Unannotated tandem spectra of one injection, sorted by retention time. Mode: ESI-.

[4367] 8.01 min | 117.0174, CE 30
59.0121 | 323 / 71.0486 | 231 / 72.0073 | 527 / 73.0277 | 10000 / 74.0229 | 783 / 74.0311 | 319 / 99.0069 | 925 / 99.9239 | 1852 / 100.9240 | 255 / 117.0174 | 2312

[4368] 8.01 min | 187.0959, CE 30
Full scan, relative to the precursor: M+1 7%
61.9865 | 457 / 78.9569 | 415 / 97.0638 | 493 / 99.9239 | 1531 / 115.9186 | 643 / 116.9265 | 447 / 125.0953 | 10000 / 125.8713 | 1957 / 126.0985 | 623 / 141.8662 | 3286 / 157.8614 | 1084 / 159.8770 | 1722 / 169.0849 | 410 / 187.0958 | 8223

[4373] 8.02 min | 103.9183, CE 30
59.0121 | 1014 / 65.0834 | 144 / 72.0073 | 583 / 72.9912 | 2583 / 74.0229 | 582 / 75.0070 | 2356 / 87.9235 | 187 / 103.9184 | 10000

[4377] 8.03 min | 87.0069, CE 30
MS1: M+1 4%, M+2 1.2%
59.0120 | 246 / 59.9838 | 166 / 64.7952 | 184 / 65.2104 | 162 / 69.1053 | 779 / 87.0069 | 10000

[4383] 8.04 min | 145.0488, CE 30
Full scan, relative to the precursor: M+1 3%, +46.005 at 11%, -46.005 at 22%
59.0117 | 894 / 83.0484 | 8887 / 99.0794 | 3030 / 101.0589 | 10000 / 102.0331 | 4875 / 102.0544 | 5103 / 102.0603 | 704 / 115.9190 | 834 / 128.0332 | 2551 / 145.0490 | 6304

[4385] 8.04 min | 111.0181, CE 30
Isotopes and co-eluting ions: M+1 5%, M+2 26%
67.0172 | 74 / 67.0284 | 138 / 68.0122 | 156 / 70.0108 | 126 / 78.0164 | 63 / 78.9572 | 121 / 79.0128 | 61 / 83.0119 | 81 / 83.0483 | 116 / 84.0306 | 60 / 99.1010 | 69 / 104.9304 | 60 / 111.0181 | 10000

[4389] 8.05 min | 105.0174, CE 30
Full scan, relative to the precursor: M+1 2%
59.0120 | 1611 / 72.9912 | 3369 / 75.0069 | 3677 / 87.9235 | 237 / 105.0174 | 10000

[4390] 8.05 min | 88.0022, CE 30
60.9913 | 10000 / 70.0385 | 247 / 70.0417 | 230 / 71.0121 | 395

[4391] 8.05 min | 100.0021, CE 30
57.0329 | 5195 / 59.0120 | 749 / 69.0825 | 1461 / 71.0120 | 329 / 72.9913 | 3538 / 73.0276 | 2500 / 100.0022 | 10000

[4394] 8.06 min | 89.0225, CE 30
60.9913 | 3818 / 71.0120 | 144 / 87.0069 | 327 / 89.0225 | 10000

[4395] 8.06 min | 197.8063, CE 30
78.9572 | 3548 / 83.0485 | 2075 / 98.0227 | 2770 / 110.0225 | 2701 / 111.9058 | 2872 / 112.0384 | 3148 / 124.9989 | 3993 / 128.0334 | 2983 / 129.1584 | 2300 / 137.0952 | 3211 / 155.0696 | 3401 / 155.1060 | 10000 / 183.8164 | 2325

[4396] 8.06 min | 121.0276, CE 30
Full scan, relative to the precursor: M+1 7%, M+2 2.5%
66.0330 | 129 / 94.0279 | 1602 / 108.0198 | 97 / 121.0276 | 10000

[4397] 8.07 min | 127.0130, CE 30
51.0074 | 500 / 82.0279 | 3625 / 83.0486 | 468 / 84.0432 | 732 / 86.0224 | 487 / 127.0130 | 10000

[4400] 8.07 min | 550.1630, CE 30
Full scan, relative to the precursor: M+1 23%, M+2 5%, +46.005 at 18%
135.0294 | 2869 / 150.0403 | 4443 / 267.0724 | 10000 / 268.0754 | 826 / 282.0832 | 6201 / 283.0876 | 427

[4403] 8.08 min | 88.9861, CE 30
59.0120 | 591 / 60.9913 | 10000 / 71.0119 | 1358 / 87.0069 | 794 / 88.9861 | 5386

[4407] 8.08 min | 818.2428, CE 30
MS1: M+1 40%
135.0293 | 1608 / 150.0402 | 2368 / 267.0724 | 10000 / 268.0755 | 662 / 282.0831 | 5181 / 283.0872 | 324

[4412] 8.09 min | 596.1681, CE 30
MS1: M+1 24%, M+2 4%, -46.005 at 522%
78.9571 | 3096 / 128.0339 | 2289 / 134.0448 | 2952 / 144.8594 | 2278 / 328.0451 | 10000

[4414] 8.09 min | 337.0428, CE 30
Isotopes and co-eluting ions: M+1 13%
78.9572 | 1763 / 110.9834 | 6206 / 111.0181 | 10000 / 112.0216 | 374 / 128.0331 | 239 / 143.0440 | 233 / 152.9940 | 1459 / 164.0336 | 349 / 164.9943 | 285 / 207.0045 | 238 / 225.0158 | 654 / 294.0373 | 966 / 337.0430 | 7031

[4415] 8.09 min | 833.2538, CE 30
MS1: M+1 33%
135.0293 | 577 / 150.0403 | 4045 / 267.0723 | 3594 / 268.0744 | 240 / 282.0831 | 10000 / 283.0899 | 543

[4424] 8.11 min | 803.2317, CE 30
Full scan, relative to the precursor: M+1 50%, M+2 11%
67.9597 | 722 / 135.0293 | 1877 / 267.0724 | 10000 / 267.0947 | 224 / 268.0763 | 549 / 715.3703 | 356

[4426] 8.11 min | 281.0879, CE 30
133.0137 | 575 / 135.0294 | 1013 / 150.0403 | 10000 / 281.0880 | 1812

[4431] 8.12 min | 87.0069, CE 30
50.8831 | 184 / 55.5112 | 157 / 55.9417 | 164 / 59.0121 | 370 / 69.2024 | 1110 / 71.4306 | 169 / 87.0069 | 10000

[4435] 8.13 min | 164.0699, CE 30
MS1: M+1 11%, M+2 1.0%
72.0073 | 2769 / 91.0534 | 208 / 147.0433 | 10000 / 148.0467 | 869 / 164.0699 | 7646

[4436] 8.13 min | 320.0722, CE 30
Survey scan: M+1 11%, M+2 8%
61.9866 | 10000 / 118.0489 | 331 / 150.0402 | 574 / 259.0746 | 211 / 259.1118 | 225 / 282.0833 | 653

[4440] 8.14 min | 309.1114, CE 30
103.9183 | 335 / 124.0055 | 3586 / 128.0335 | 480 / 133.0137 | 495 / 146.0804 | 1541 / 178.0717 | 10000 / 180.0650 | 785 / 195.0429 | 1091 / 217.1179 | 698 / 220.0051 | 1119 / 263.9956 | 350 / 282.0060 | 634 / 291.0975 | 387 / 309.1112 | 3459

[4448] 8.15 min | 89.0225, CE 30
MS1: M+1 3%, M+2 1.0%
59.0121 | 60 / 60.9914 | 966 / 71.0119 | 400 / 87.0069 | 261 / 89.0226 | 10000

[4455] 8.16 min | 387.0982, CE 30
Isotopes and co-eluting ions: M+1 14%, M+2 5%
78.9572 | 6216 / 96.9678 | 1858 / 128.0334 | 620 / 357.0876 | 10000 / 358.0903 | 880

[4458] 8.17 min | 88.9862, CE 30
59.0119 | 808 / 60.9913 | 10000 / 70.0445 | 770 / 71.0119 | 2839 / 87.0070 | 2039 / 88.9862 | 6488

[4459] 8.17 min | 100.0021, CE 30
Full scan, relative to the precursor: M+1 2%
57.0328 | 2355 / 59.0119 | 688 / 71.0120 | 266 / 72.9913 | 10000 / 73.0277 | 1057 / 100.0022 | 6157

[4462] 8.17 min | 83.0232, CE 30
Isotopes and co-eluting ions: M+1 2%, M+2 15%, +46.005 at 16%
66.9574 | 317 / 83.0232 | 10000

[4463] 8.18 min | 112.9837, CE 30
57.0328 | 255 / 57.9914 | 208 / 68.0122 | 205 / 68.9939 | 10000 / 69.0327 | 1869 / 70.0279 | 202 / 71.0119 | 576 / 71.0231 | 609 / 72.0072 | 709 / 72.9911 | 299 / 85.0276 | 1362 / 86.0229 | 1733 / 96.0072 | 2328 / 112.9837 | 565

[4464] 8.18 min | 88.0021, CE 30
60.9913 | 10000 / 71.0120 | 4746 / 80.0682 | 465 / 88.0021 | 2542

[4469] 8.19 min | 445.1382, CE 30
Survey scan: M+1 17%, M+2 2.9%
74.0229 | 1489 / 99.0545 | 1011 / 128.0334 | 6128 / 143.0443 | 8833 / 146.0440 | 1062 / 160.0056 | 1847 / 177.0320 | 880 / 179.0445 | 2637 / 210.0869 | 2900 / 254.0770 | 3882 / 272.0877 | 6343 / 288.0645 | 1354 / 306.0751 | 10000 / 445.1382 | 2368

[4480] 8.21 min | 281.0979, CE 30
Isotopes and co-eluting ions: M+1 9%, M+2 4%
61.9866 | 10000 / 133.0138 | 385 / 150.0403 | 6665 / 218.1018 | 476

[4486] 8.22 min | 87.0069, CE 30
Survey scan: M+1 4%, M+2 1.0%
54.7272 | 348 / 59.0119 | 1512 / 68.4499 | 2373 / 78.8199 | 341 / 87.0069 | 10000

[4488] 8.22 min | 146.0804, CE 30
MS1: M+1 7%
71.0484 | 10000 / 72.0519 | 265 / 99.0432 | 2656 / 102.0331 | 1009 / 102.0540 | 443 / 116.0696 | 598 / 119.0232 | 308 / 146.0804 | 7344

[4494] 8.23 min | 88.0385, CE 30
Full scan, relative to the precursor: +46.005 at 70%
59.0120 | 1589 / 60.9914 | 10000 / 67.8951 | 8853 / 71.0120 | 4185 / 72.9916 | 848 / 88.0385 | 6152

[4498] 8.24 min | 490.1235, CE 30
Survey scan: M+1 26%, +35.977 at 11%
78.9572 | 272 / 103.9183 | 333 / 128.0335 | 245 / 129.9214 | 2859 / 148.9400 | 397 / 158.9607 | 256 / 160.0246 | 269 / 241.0026 | 687 / 270.0049 | 423 / 271.0137 | 10000 / 272.0190 | 1547 / 304.0120 | 355 / 306.0751 | 238 / 490.1227 | 511

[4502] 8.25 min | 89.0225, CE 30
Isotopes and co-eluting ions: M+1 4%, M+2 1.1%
59.0120 | 113 / 60.9913 | 676 / 71.0120 | 271 / 87.0068 | 232 / 89.0225 | 10000

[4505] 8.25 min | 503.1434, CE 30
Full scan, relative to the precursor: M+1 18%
74.0229 | 604 / 128.0334 | 2634 / 143.0443 | 3948 / 152.0698 | 500 / 160.0056 | 1444 / 179.0445 | 1108 / 210.0869 | 1171 / 254.0770 | 1750 / 272.0878 | 2920 / 288.0643 | 780 / 304.0594 | 577 / 306.0752 | 10000 / 307.0783 | 791 / 503.1436 | 800

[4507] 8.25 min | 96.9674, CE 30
78.9572 | 10000 / 96.9678 | 1890

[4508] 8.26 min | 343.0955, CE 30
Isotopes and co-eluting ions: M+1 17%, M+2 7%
79.9555 | 1061 / 124.0055 | 10000 / 178.0161 | 305 / 180.0317 | 237 / 195.0428 | 1405 / 271.0132 | 379 / 306.9907 | 361 / 343.0956 | 2698

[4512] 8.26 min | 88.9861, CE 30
59.0119 | 2390 / 60.9914 | 10000 / 71.0119 | 5488 / 87.0069 | 2749 / 88.9861 | 4807

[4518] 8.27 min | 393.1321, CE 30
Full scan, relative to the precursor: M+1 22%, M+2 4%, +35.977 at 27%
61.9866 | 1158 / 78.9572 | 1982 / 88.0385 | 746 / 96.9677 | 3496 / 113.0337 | 326 / 119.9927 | 346 / 128.0334 | 828 / 130.0314 | 1381 / 143.0445 | 869 / 174.0213 | 10000 / 175.0248 | 418 / 218.1021 | 1289 / 244.0597 | 469 / 272.0878 | 648

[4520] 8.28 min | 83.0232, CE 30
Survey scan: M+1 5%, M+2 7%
66.9574 | 214 / 83.0232 | 10000

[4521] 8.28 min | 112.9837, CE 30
68.9939 | 10000 / 69.0328 | 1409 / 70.0279 | 204 / 71.0230 | 643 / 72.0072 | 723 / 72.9912 | 250 / 85.0276 | 1385 / 86.0229 | 1017 / 96.0073 | 1567 / 112.9834 | 537

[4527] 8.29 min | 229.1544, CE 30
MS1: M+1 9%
78.9570 | 67 / 88.0385 | 59 / 96.9678 | 222 / 99.9239 | 83 / 115.0858 | 328 / 116.0696 | 85 / 130.0855 | 2078 / 131.0891 | 136 / 185.1643 | 2744 / 186.1683 | 253 / 229.1547 | 10000

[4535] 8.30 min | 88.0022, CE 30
59.0121 | 2876 / 60.9914 | 9912 / 65.0195 | 1196 / 70.0147 | 2488 / 71.0120 | 10000 / 88.0021 | 7046

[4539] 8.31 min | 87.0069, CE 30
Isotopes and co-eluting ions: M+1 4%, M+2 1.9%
50.5246 | 224 / 56.4011 | 209 / 59.0119 | 370 / 69.8756 | 872 / 87.0069 | 10000

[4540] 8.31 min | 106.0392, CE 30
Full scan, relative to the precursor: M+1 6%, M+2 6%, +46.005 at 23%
64.0051 | 396 / 64.0175 | 1169 / 65.0128 | 2915 / 65.9968 | 2112 / 79.0284 | 105 / 87.9233 | 137 / 106.0392 | 10000

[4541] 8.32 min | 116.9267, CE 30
59.0121 | 395 / 71.0485 | 336 / 72.0073 | 219 / 73.0277 | 4475 / 74.0230 | 426 / 74.0310 | 133 / 87.0434 | 210 / 90.0081 | 177 / 99.0068 | 461 / 99.9239 | 1554 / 100.9240 | 144 / 116.9267 | 10000

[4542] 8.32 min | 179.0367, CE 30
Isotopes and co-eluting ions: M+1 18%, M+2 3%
67.9484 | 131 / 67.9526 | 170 / 72.9913 | 3706 / 73.0277 | 198 / 75.0069 | 4268 / 85.0276 | 312 / 87.0069 | 131 / 90.9961 | 98 / 109.0385 | 109 / 131.0331 | 1235 / 134.9861 | 325 / 136.0384 | 113 / 161.0441 | 158 / 179.0367 | 10000

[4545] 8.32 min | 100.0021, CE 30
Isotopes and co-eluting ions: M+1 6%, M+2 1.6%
57.0328 | 4026 / 58.0280 | 304 / 59.0121 | 1140 / 71.0121 | 218 / 72.9913 | 9756 / 73.0276 | 2053 / 83.0119 | 246 / 100.0022 | 10000

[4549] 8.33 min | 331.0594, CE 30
57.9740 | 10000 / 74.0229 | 263 / 78.9573 | 723 / 96.9678 | 2361 / 128.0335 | 465 / 130.0854 | 912 / 156.0649 | 1154 / 181.0601 | 1533 / 185.0548 | 782 / 200.0550 | 414 / 203.0815 | 623 / 233.0921 | 364 / 295.1288 | 916 / 313.1383 | 604

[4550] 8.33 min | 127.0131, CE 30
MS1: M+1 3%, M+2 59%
58.0280 | 588 / 82.0279 | 3540 / 83.0119 | 807 / 83.0482 | 628 / 84.0436 | 1177 / 85.0276 | 637 / 85.0387 | 2607 / 127.0130 | 10000

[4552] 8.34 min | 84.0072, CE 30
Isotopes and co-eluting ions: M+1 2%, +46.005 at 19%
55.0172 | 2133 / 57.0328 | 2507 / 57.9916 | 8692 / 68.9544 | 2364 / 84.0073 | 10000

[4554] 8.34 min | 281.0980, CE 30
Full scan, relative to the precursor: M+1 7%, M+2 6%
61.9866 | 2764 / 128.0333 | 297 / 133.0136 | 618 / 150.0403 | 10000 / 237.1221 | 660 / 263.1000 | 947

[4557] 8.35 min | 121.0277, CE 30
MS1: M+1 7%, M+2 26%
65.9966 | 79 / 66.0330 | 106 / 79.0282 | 147 / 82.0153 | 143 / 93.0326 | 88 / 94.0279 | 1608 / 95.0232 | 97 / 108.0197 | 116 / 121.0276 | 10000

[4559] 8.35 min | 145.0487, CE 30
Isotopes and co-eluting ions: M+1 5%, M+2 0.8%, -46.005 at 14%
81.0327 | 826 / 83.0484 | 10000 / 84.0518 | 658 / 99.0795 | 643 / 101.0589 | 9893 / 102.0331 | 665 / 102.0542 | 625 / 102.0621 | 644 / 115.9187 | 229 / 118.0391 | 600 / 119.0231 | 213 / 127.0384 | 455 / 128.0336 | 204 / 145.0488 | 4521

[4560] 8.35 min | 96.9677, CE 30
78.9572 | 10000 / 96.9678 | 1967

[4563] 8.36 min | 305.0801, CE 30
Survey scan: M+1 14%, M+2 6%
71.0120 | 3276 / 88.0385 | 3574 / 115.0017 | 5928 / 128.0334 | 4658 / 141.0652 | 2720 / 143.0443 | 8325 / 160.0052 | 2087 / 179.0446 | 1896 / 189.0686 | 10000 / 190.0530 | 5098 / 254.0777 | 1902 / 261.0900 | 2091 / 272.0878 | 2783 / 305.0803 | 8125

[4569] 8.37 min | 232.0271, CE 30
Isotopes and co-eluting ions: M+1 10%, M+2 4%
58.9943 | 2142 / 82.0279 | 1180 / 84.0436 | 6440 / 99.9239 | 2939 / 102.9840 | 3506 / 115.9188 | 2517 / 116.0157 | 10000 / 116.9266 | 1586 / 128.0157 | 8931 / 144.9217 | 1102 / 175.9401 | 2454 / 186.9321 | 1107 / 187.9403 | 2642 / 232.0272 | 5928

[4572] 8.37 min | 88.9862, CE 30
59.0120 | 3810 / 60.9913 | 8301 / 71.0120 | 10000 / 87.0068 | 7120 / 88.9864 | 3553

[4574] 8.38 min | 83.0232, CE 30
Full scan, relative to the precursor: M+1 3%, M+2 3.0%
66.9574 | 110 / 81.0327 | 100 / 83.0232 | 10000

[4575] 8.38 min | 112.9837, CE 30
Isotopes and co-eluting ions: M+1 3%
68.9939 | 10000 / 69.0327 | 839 / 71.0232 | 500 / 72.0071 | 492 / 85.0276 | 685 / 86.0229 | 934 / 96.0072 | 1045 / 112.9836 | 416

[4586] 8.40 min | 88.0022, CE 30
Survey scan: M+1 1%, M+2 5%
59.0119 | 2257 / 60.9913 | 4915 / 71.0120 | 10000 / 88.0023 | 5151

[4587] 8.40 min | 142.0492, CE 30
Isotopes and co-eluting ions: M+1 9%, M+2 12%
59.0120 | 423 / 70.1017 | 430 / 71.0120 | 422 / 83.9662 | 352 / 85.0274 | 508 / 86.0228 | 562 / 99.0430 | 1287 / 100.0383 | 517 / 114.0539 | 698 / 142.0491 | 10000

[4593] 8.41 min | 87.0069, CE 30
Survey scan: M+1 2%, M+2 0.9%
59.0120 | 397 / 70.0403 | 324 / 70.0435 | 247 / 87.0069 | 10000

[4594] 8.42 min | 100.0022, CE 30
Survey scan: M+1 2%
57.0328 | 3374 / 58.0280 | 817 / 59.0120 | 886 / 72.9913 | 6235 / 73.0277 | 2021 / 100.0022 | 10000

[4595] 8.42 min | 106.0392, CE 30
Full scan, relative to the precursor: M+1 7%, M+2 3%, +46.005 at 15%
64.0049 | 414 / 64.0175 | 1165 / 65.0128 | 2861 / 65.9967 | 1354 / 87.9234 | 61 / 106.0392 | 10000

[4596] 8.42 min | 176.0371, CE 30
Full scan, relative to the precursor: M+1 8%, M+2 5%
70.0280 | 292 / 84.0436 | 3459 / 98.0229 | 9795 / 99.0263 | 302 / 128.0335 | 10000 / 129.0370 | 389 / 132.0470 | 486 / 176.0369 | 7290

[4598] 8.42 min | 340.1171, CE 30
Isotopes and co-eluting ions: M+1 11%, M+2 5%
61.9866 | 10000

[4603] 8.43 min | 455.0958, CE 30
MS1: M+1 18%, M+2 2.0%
78.9572 | 4570 / 96.9677 | 10000 / 138.9783 | 425 / 198.9997 | 1758 / 212.0815 | 200 / 213.0155 | 1506 / 241.0715 | 602 / 255.0875 | 1026 / 455.0955 | 3723

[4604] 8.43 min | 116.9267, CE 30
59.0121 | 200 / 71.0485 | 790 / 72.0072 | 154 / 73.0277 | 3938 / 74.0228 | 298 / 74.0310 | 133 / 90.0081 | 206 / 99.0068 | 405 / 99.9239 | 1453 / 100.9238 | 202 / 116.9267 | 10000

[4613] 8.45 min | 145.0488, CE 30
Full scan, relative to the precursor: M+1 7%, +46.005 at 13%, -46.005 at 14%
59.0121 | 535 / 81.0327 | 542 / 83.0484 | 9102 / 84.0518 | 450 / 99.0428 | 390 / 99.0796 | 718 / 101.0588 | 10000 / 102.0330 | 2402 / 102.0542 | 1298 / 118.0282 | 363 / 118.0392 | 2368 / 119.0231 | 1650 / 128.0336 | 573 / 145.0488 | 6562

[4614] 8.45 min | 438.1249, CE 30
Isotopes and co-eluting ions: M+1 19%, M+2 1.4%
61.9866 | 10000 / 96.9678 | 253 / 160.8403 | 416 / 330.0326 | 204

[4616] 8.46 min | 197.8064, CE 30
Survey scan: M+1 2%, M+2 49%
61.9865 | 259 / 74.0229 | 587 / 100.0021 | 341 / 103.9184 | 578 / 122.8923 | 217 / 137.0951 | 214 / 141.9106 | 451 / 155.1062 | 195 / 160.8403 | 3198 / 162.8374 | 8506 / 197.8064 | 10000

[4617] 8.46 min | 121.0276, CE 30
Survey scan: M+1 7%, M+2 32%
61.9864 | 79 / 65.9967 | 121 / 66.0330 | 125 / 67.0282 | 88 / 79.0285 | 172 / 82.0155 | 150 / 93.0326 | 119 / 94.0280 | 1733 / 95.0231 | 105 / 108.0194 | 131 / 121.0276 | 10000

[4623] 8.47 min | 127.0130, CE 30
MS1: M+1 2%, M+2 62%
68.0460 | 473 / 68.9581 | 467 / 82.0279 | 3237 / 83.0483 | 861 / 84.0436 | 1159 / 85.0279 | 519 / 85.0388 | 3220 / 86.0230 | 1129 / 127.0129 | 10000

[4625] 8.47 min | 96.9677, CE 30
78.9572 | 10000 / 96.9678 | 1893

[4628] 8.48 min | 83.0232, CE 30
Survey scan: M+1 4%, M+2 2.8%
66.9573 | 94 / 83.0232 | 10000

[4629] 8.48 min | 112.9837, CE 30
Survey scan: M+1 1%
68.9939 | 10000 / 69.0328 | 889 / 71.0231 | 344 / 72.0072 | 370 / 85.0276 | 842 / 86.0229 | 453 / 96.0071 | 566 / 112.9841 | 613

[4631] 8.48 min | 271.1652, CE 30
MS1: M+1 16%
59.0121 | 2097 / 61.9867 | 2197 / 69.9022 | 1671 / 99.9233 | 2695 / 128.0335 | 3319 / 129.9215 | 2199 / 143.0441 | 10000 / 152.1256 | 1716 / 165.0213 | 1704 / 165.0871 | 1590

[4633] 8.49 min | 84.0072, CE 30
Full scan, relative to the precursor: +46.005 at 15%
50.9366 | 1904 / 50.9472 | 1729 / 57.9917 | 10000 / 63.0876 | 1935 / 70.0927 | 1567

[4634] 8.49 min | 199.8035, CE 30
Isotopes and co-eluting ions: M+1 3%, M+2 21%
59.0119 | 438 / 61.9865 | 172 / 103.9182 | 308 / 139.1108 | 352 / 143.9073 | 295 / 156.1012 | 302 / 162.8374 | 6030 / 164.8344 | 4851 / 173.0458 | 123 / 183.1010 | 328 / 199.8034 | 10000

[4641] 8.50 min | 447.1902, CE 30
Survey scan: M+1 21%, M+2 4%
74.0229 | 1265 / 87.0544 | 626 / 104.0334 | 2524 / 129.0650 | 3760 / 141.1014 | 813 / 173.0913 | 624 / 272.1426 | 536 / 331.1783 | 531 / 343.1810 | 538 / 360.1579 | 939 / 385.1902 | 1764 / 417.1795 | 5176 / 418.1838 | 657 / 447.1898 | 10000

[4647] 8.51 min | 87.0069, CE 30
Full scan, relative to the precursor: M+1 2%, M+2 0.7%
59.0120 | 246 / 69.8732 | 228 / 87.0069 | 10000

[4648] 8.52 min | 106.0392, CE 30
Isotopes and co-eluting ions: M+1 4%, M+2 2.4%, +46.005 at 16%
64.0049 | 380 / 64.0175 | 1119 / 65.0127 | 2610 / 65.9967 | 1271 / 79.0283 | 61 / 106.0392 | 10000

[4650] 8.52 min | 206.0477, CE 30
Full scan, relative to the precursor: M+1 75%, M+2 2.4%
63.9608 | 1362 / 72.0072 | 1158 / 79.9555 | 1185 / 86.0228 | 7212 / 98.0592 | 8809 / 125.8713 | 3601 / 142.0491 | 7007 / 157.8611 | 2241 / 160.8406 | 1439 / 161.8487 | 1421 / 162.9808 | 1598 / 164.0368 | 7158 / 191.0240 | 4583 / 206.0476 | 10000

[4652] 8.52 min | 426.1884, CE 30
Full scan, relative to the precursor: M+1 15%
78.9572 | 991 / 97.0638 | 359 / 122.9834 | 920 / 125.0953 | 10000 / 126.0984 | 476 / 152.9943 | 561 / 169.0850 | 616 / 187.0957 | 745 / 201.1115 | 8569 / 202.1150 | 732 / 224.0679 | 1709 / 242.0788 | 362 / 367.1142 | 632 / 426.1878 | 3975

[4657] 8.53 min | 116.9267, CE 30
59.0121 | 203 / 71.0484 | 156 / 72.0072 | 177 / 73.0277 | 4268 / 74.0229 | 333 / 74.0312 | 160 / 90.0077 | 175 / 99.0068 | 408 / 99.9239 | 1521 / 100.9242 | 195 / 116.9266 | 10000

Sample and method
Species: Homo sapiens
Preparation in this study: Cell extracts dried and redissolved in 50% acetonitrile; UPLC HSS T3 column, water/acetonitrile with 0.1% formic acid gradient; Q-Exactive Plus, positive and negative ESI separately, m/z 70-1050.
Strain: RKO
Time: 72 h pyruvate deprivation
Genotype: wild type (negative control shRNA)
Material: colorectal cancer cells
Treatment: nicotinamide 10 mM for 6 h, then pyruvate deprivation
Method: negative mode, HSS T3 reversed phase
Data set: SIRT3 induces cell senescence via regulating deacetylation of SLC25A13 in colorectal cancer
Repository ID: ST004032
